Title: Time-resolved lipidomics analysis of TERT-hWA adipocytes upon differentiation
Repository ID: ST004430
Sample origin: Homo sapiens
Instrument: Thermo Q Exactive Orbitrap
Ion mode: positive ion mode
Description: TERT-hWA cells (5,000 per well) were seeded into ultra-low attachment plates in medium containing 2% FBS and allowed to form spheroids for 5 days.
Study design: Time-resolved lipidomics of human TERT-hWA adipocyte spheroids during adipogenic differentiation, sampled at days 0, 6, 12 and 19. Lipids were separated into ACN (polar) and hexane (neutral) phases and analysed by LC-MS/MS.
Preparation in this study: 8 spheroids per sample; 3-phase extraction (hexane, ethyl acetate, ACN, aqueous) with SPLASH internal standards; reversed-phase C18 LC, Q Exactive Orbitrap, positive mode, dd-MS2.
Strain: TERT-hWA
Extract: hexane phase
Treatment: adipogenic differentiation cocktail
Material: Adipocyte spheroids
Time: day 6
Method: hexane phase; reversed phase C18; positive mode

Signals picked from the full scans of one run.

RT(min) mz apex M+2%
29.55 328.2486 5.1e4 -
29.55 341.2676 4.9e4 -
29.59 283.1156 1.2e5 -
29.59 261.1313 6.5e4 -
29.63 276.1809 7.7e4 -
29.63 303.9852 7.1e4 -
29.63 477.3333 6.0e4 -
29.63 327.3819 5.8e4 -
29.63 357.2038 5.1e4 -
29.63 278.1601 4.5e4 -
29.63 389.1125 4.5e4 -
29.68 334.2952 5.6e4 -
29.68 290.9525 5.3e4 -
29.68 367.2103 5.3e4 -
29.72 378.2128 1.4e5 -
29.72 333.3001 1.1e5 -
29.72 371.8849 4.4e4 -
29.77 832.2417 6.5e4 -
29.77 287.1477 5.2e4 -
29.77 410.9402 5.2e4 -
29.81 314.1963 1.5e5 -
29.81 339.1419 1.4e5 -
29.81 320.2071 1.0e5 -
29.81 297.1689 9.5e4 -
29.81 311.2205 6.9e4 -
29.81 357.9194 6.7e4 -
29.85 297.2792 6.7e4 -
29.85 305.1721 5.9e4 -
29.85 468.8729 5.9e4 -
29.85 297.2057 5.7e4 -
29.85 638.6568 5.1e4 -
29.90 369.8882 1.6e5 -
29.90 483.4094 1.6e5 -
29.90 464.2935 9.4e4 -
29.90 563.8223 5.9e4 -
29.90 307.1520 5.7e4 -
29.90 257.2114 4.7e4 -
29.94 469.3935 1.1e5 -
29.94 364.1753 4.9e4 -
29.99 267.1207 1.9e5 -
29.99 456.2303 6.6e4 -
29.99 626.2125 6.5e4 -
29.99 388.8595 5.8e4 -
29.99 360.2374 5.2e4 -
30.07 332.8972 6.8e4 -
30.07 298.2459 6.1e4 -
30.07 456.8475 5.7e4 -
30.07 372.0662 4.7e4 -
30.12 279.1942 5.4e4 -
30.12 606.7877 4.8e4 -
30.16 554.1767 1.1e5 -
30.16 553.1985 7.9e4 -
30.16 463.1317 6.4e4 -
30.16 659.5141 5.7e4 -
30.16 352.2338 5.0e4 -
30.16 300.1138 4.8e4 -
30.21 284.3315 6.2e4 -
30.21 329.2110 5.1e4 -
30.25 252.0507 6.3e4 -
30.25 330.2642 5.5e4 -
30.30 399.2498 6.6e4 -
30.30 257.1749 6.3e4 -
30.30 493.4451 6.3e4 -
30.30 344.0350 5.8e4 -
30.30 405.2638 5.7e4 -
30.30 280.1756 4.9e4 -
30.34 290.9526 7.1e4 -
30.34 631.8098 4.7e4 -
30.38 409.9182 6.9e4 -
30.38 291.1568 5.8e4 -
30.38 272.2224 5.5e4 -
30.38 299.1849 5.1e4 -
30.43 271.1156 2.2e5 -
30.43 466.8756 1.6e5 -
30.43 439.8724 6.9e4 -
30.43 320.8716 5.4e4 -
30.43 568.3251 5.1e4 -
30.47 297.1314 1.1e5 -
30.47 306.1914 8.5e4 -
30.47 748.8540 5.6e4 -
30.47 777.8133 5.4e4 -
30.52 299.1470 1.7e5 -
30.52 557.4460 8.4e4 -
30.56 538.8005 5.6e4 -
30.56 410.9403 5.1e4 -
30.56 297.2052 4.9e4 -
30.65 332.0059 1.0e5 -
30.65 752.7916 5.7e4 -
30.69 313.1625 1.7e5 -
30.69 257.0998 7.7e4 -
30.69 369.2976 5.4e4 -
30.69 267.2687 5.3e4 -
30.78 469.3299 1.2e5 -
30.78 253.1050 7.0e4 -
30.78 307.1521 5.6e4 -
30.78 272.2588 5.1e4 -
30.82 356.2794 1.5e5 -
30.82 383.1688 9.6e4 -
30.82 317.1362 9.0e4 -
30.87 294.1551 2.0e5 -
30.87 497.3981 8.1e4 -
30.87 288.2172 6.3e4 -
30.87 493.4452 5.8e4 -
30.87 300.1810 5.5e4 -
30.91 536.8035 6.3e4 -
30.91 363.3110 5.3e4 -
30.96 385.2355 1.1e5 -
30.96 264.9102 5.7e4 -
31.00 369.1890 1.2e5 -
31.00 818.7814 8.4e4 -
31.00 468.8156 7.8e4 -
31.00 555.4663 7.4e4 -
31.00 271.2271 6.2e4 -
31.00 276.1446 5.7e4 -
31.00 787.8418 5.6e4 -
31.00 284.3315 5.4e4 -
31.00 365.1576 4.5e4 -
31.04 614.4846 2.2e5 -
31.04 252.9975 1.6e5 -
31.04 338.2691 1.4e5 -
31.04 498.4008 7.2e4 -
31.04 352.2338 5.8e4 -
31.04 357.2037 5.3e4 -
31.04 416.3742 5.3e4 -
31.04 638.6570 5.3e4 -
31.09 395.3565 1.4e5 -
31.09 265.1422 9.4e4 -
31.09 368.2924 8.4e4 -
31.09 298.2459 5.5e4 -
31.09 330.2642 5.3e4 -
31.13 251.0005 2.3e5 -
31.13 534.8634 1.5e5 -
31.13 478.9274 6.5e4 -
31.13 273.1390 6.2e4 -
31.13 646.4596 5.8e4 -
31.13 442.2151 5.5e4 -
31.13 659.5141 5.0e4 -
31.18 251.1638 1.0e5 -
31.18 351.1782 7.3e4 -
31.18 762.8211 5.6e4 -
31.18 257.2115 4.9e4 -
31.22 293.1731 1.3e5 -
31.22 453.3985 9.8e4 -
31.22 337.2352 8.8e4 -
31.22 429.3193 6.6e4 -
31.22 601.4720 5.8e4 -
31.22 371.8851 5.3e4 -
31.22 493.8946 4.8e4 -
31.22 604.7907 4.8e4 -
31.27 272.1496 1.5e5 -
31.27 367.1732 1.0e5 -
31.27 268.1991 6.0e4 -
31.27 276.2619 5.4e4 -
31.31 283.1524 1.4e5 -
31.31 738.8256 6.2e4 -
31.31 301.9884 6.1e4 -
31.35 400.2975 8.3e4 -
31.35 359.8593 5.5e4 -
31.40 309.1678 8.8e4 -
31.40 283.2261 8.5e4 -
31.40 305.1722 5.9e4 -
31.40 279.1943 5.6e4 -
31.40 287.1474 5.5e4 -
31.44 283.1756 7.0e4 -
31.44 272.2587 5.7e4 -
31.44 562.5207 5.7e4 -
31.44 297.2056 5.3e4 -
31.44 341.2673 4.7e4 -
31.48 251.1264 1.3e5 -
31.48 260.1497 1.0e5 -
31.48 628.1939 5.6e4 -
31.53 394.3014 9.5e4 -
31.53 353.1576 9.0e4 -
31.53 462.1471 7.2e4 -
31.53 355.1733 7.0e4 -
31.53 276.2174 6.0e4 -
31.53 402.3581 5.5e4 -
31.57 567.3220 1.4e5 -
31.57 268.1757 8.5e4 -
31.57 285.2427 8.3e4 -
31.57 541.4512 7.4e4 -
31.57 258.1704 6.9e4 -
31.57 495.8344 5.9e4 -
31.57 352.2340 5.2e4 -
31.57 688.5218 5.1e4 -
31.62 336.1290 2.5e5 -
31.62 327.1418 1.9e5 -
31.62 260.1860 1.5e5 -
31.62 309.2275 1.3e5 -
31.62 308.9405 1.3e5 -
31.62 442.3020 1.0e5 -
31.62 256.1758 9.3e4 -
31.62 272.2224 6.2e4 -
31.62 405.2640 6.1e4 -
31.62 777.8133 5.8e4 -
31.62 585.4769 5.4e4 -
31.62 291.1569 5.3e4 -
31.66 255.1211 9.3e4 -
31.66 399.2003 8.5e4 -
31.71 341.1576 1.7e5 -
31.71 481.2849 7.9e4 -
31.71 337.1625 7.4e4 -
31.71 388.2547 7.4e4 -
31.71 378.3216 5.9e4 -
31.75 253.1420 1.3e5 -
31.75 616.8164 1.1e5 -
31.75 497.4250 9.6e4 -
31.75 367.2102 6.0e4 -
31.79 348.9905 2.5e5 -
31.79 415.2730 1.7e5 -
31.79 267.1582 1.4e5 -
31.79 309.2840 5.9e4 -
31.79 387.1360 5.8e4 -
31.84 269.1364 2.2e5 -
31.84 384.2082 1.7e5 -
31.84 349.0604 1.6e5 -
31.84 584.4740 1.6e5 -
31.84 323.1470 1.3e5 -
31.84 362.2166 1.2e5 -
31.84 343.1733 1.0e5 -
31.84 325.1995 9.0e4 -
31.84 300.1138 6.3e4 -
31.84 290.2772 4.8e4 -
31.88 686.4400 9.5e4 -
31.88 588.5530 5.7e4 -
31.88 389.1124 5.0e4 -
31.93 410.9402 6.8e4 -
31.93 688.5221 6.1e4 -
31.93 272.2588 5.4e4 -
31.97 684.8041 8.8e4 -
31.97 279.1210 7.3e4 -
31.97 820.7782 6.1e4 -
31.97 357.9193 5.8e4 -
32.01 265.2166 1.8e5 -
32.01 325.1628 1.3e5 -
32.01 274.1886 8.3e4 -
32.01 305.1721 5.9e4 -
32.01 421.8889 5.8e4 -
32.01 646.4602 5.4e4 -
32.06 309.2041 2.7e5 -
32.06 563.3707 7.3e4 -
32.06 284.3313 4.8e4 -
32.10 285.1312 1.8e5 -
32.10 429.2617 1.4e5 -
32.10 391.1077 1.3e5 -
32.10 420.9687 1.2e5 -
32.10 298.2458 6.1e4 -
32.10 628.1936 5.6e4 -
32.19 352.9833 9.8e4 -
32.19 478.1789 9.8e4 -
32.19 335.1749 9.0e4 -
32.19 301.1636 6.4e4 -
32.19 468.8729 6.1e4 -
32.19 281.2107 5.7e4 -
32.19 545.8942 5.0e4 -
32.19 629.8661 4.7e4 -
32.23 284.9936 1.5e5 -
32.23 587.5494 1.3e5 -
32.23 277.1781 6.7e4 -
32.23 319.2845 6.5e4 -
32.23 538.1462 6.5e4 -
32.23 774.2741 6.4e4 -
32.23 626.2117 5.3e4 -
32.23 357.2038 5.3e4 -
32.28 385.1543 8.9e4 -
32.28 455.3139 7.1e4 -
32.28 353.1940 6.8e4 -
32.28 886.7678 6.0e4 -
32.28 524.8345 5.2e4 -
32.28 253.1209 4.9e4 -
32.32 350.9875 2.2e5 -
32.32 311.1470 2.2e5 -
32.32 685.4365 1.8e5 -
32.32 281.1736 1.6e5 -
32.32 327.1785 1.0e5 -
32.32 281.1364 1.0e5 -
32.32 454.2934 7.3e4 -
32.32 265.1050 6.8e4 -
32.32 339.1780 6.6e4 -
32.32 380.2284 6.1e4 -
32.32 416.3741 5.3e4 -
32.37 311.9294 2.1e5 -
32.37 295.1156 1.3e5 -
32.37 709.8256 8.1e4 -
32.37 267.2319 6.6e4 -
32.37 288.2172 6.4e4 -
32.37 300.1134 6.0e4 -
32.37 832.2419 5.9e4 -
32.41 306.9435 1.4e5 -
32.41 385.1842 1.3e5 -
32.41 289.1776 6.6e4 -
32.41 563.8222 5.8e4 -
32.41 279.1941 5.7e4 -
32.46 344.2280 1.2e5 -
32.46 752.7916 7.7e4 -
32.46 495.8346 7.0e4 -
32.46 402.3582 5.9e4 -
32.50 750.7944 1.2e5 -
32.50 331.2235 9.9e4 -
32.50 641.8385 9.0e4 -
32.50 670.8381 8.6e4 -
32.54 425.2153 2.1e5 -
32.54 262.0507 1.9e5 -
32.54 261.1102 1.5e5 -
32.54 559.5183 1.3e5 -
32.54 311.2562 1.3e5 -
32.54 845.7987 5.8e4 -
32.59 490.8700 2.6e5 -
32.59 896.7971 2.6e5 -
32.59 583.8798 2.3e5 -
32.59 626.8453 2.2e5 -
32.59 964.7845 2.1e5 -
32.59 612.8794 2.1e5 -
32.59 629.8636 2.0e5 -
32.59 651.8674 2.0e5 -
32.59 558.8576 2.0e5 -
32.59 269.2096 1.9e5 -
32.59 680.8671 1.9e5 -
32.59 277.9105 1.8e5 -
32.59 413.8853 1.6e5 -
32.59 313.2356 1.4e5 -
32.59 694.8327 1.4e5 -
32.59 345.8978 1.4e5 -
32.59 1032.7719 1.4e5 -
32.59 719.8547 1.3e5 -
32.59 748.8547 1.3e5 -
32.59 787.8411 1.3e5 -
32.59 488.9564 1.2e5 -
32.59 355.2816 1.1e5 -
32.59 762.8209 1.1e5 -
32.59 898.7965 1.1e5 -
32.59 261.1312 1.1e5 -
32.59 830.8087 9.8e4 -
32.59 481.8729 9.5e4 -
32.59 816.8412 8.9e4 -
32.59 884.8309 8.4e4 -
32.59 269.0745 8.0e4 -
32.59 283.9732 7.8e4 -
32.59 369.2976 7.2e4 -
32.59 432.2813 6.7e4 -
32.59 457.3506 6.1e4 -
32.63 799.8312 2.7e5 -
32.63 697.8502 2.5e5 -
32.63 765.8376 2.4e5 -
32.63 703.3657 2.3e5 -
32.63 833.8254 2.2e5 -
32.63 941.3222 2.1e5 -
32.63 663.8558 2.1e5 -
32.63 901.8122 2.0e5 -
32.63 635.3786 1.8e5 -
32.63 457.2777 1.5e5 -
32.63 257.1362 1.5e5 -
32.63 915.3183 1.4e5 -
32.63 284.3314 1.3e5 -
32.63 1077.2974 1.2e5 -
32.63 399.3086 1.2e5 -
32.63 259.1526 1.1e5 -
32.63 429.3193 1.0e5 -
32.63 556.9442 1.0e5 -
32.63 414.1837 9.3e4 -
32.63 315.1788 7.9e4 -
32.63 270.9779 7.8e4 -
32.63 881.3242 7.8e4 -
32.63 549.8606 7.6e4 -
32.68 786.8259 2.4e5 -
32.68 776.8074 2.4e5 -
32.68 812.8323 2.3e5 -
32.68 317.1153 2.0e5 -
32.68 841.8159 2.0e5 -
32.68 807.8223 2.0e5 -
32.68 880.8203 1.9e5 -
32.68 778.8386 1.9e5 -
32.68 744.8450 1.9e5 -
32.68 948.8075 1.9e5 -
32.68 710.8510 1.9e5 -
32.68 739.8357 1.9e5 -
32.68 854.8133 1.9e5 -
32.68 846.8264 1.9e5 -
32.68 875.8100 1.8e5 -
32.68 705.8420 1.7e5 -
32.68 975.3159 1.7e5 -
32.68 912.7814 1.7e5 -
32.68 773.8288 1.7e5 -
32.68 943.7976 1.5e5 -
32.68 676.8577 1.4e5 -
32.68 922.8014 1.3e5 -
32.68 264.9285 1.3e5 -
32.68 990.7891 1.2e5 -
32.68 1050.7902 1.1e5 -
32.68 1058.7761 1.1e5 -
32.68 982.8033 1.1e5 -
32.68 980.7689 1.0e5 -
32.68 671.8480 1.0e5 -
32.68 604.8660 9.9e4 -
32.68 468.8912 9.6e4 -
32.68 977.7901 9.5e4 -
32.68 1045.7770 9.1e4 -
32.68 1152.7718 9.0e4 -
32.68 949.3129 8.7e4 -
32.68 400.9035 7.9e4 -
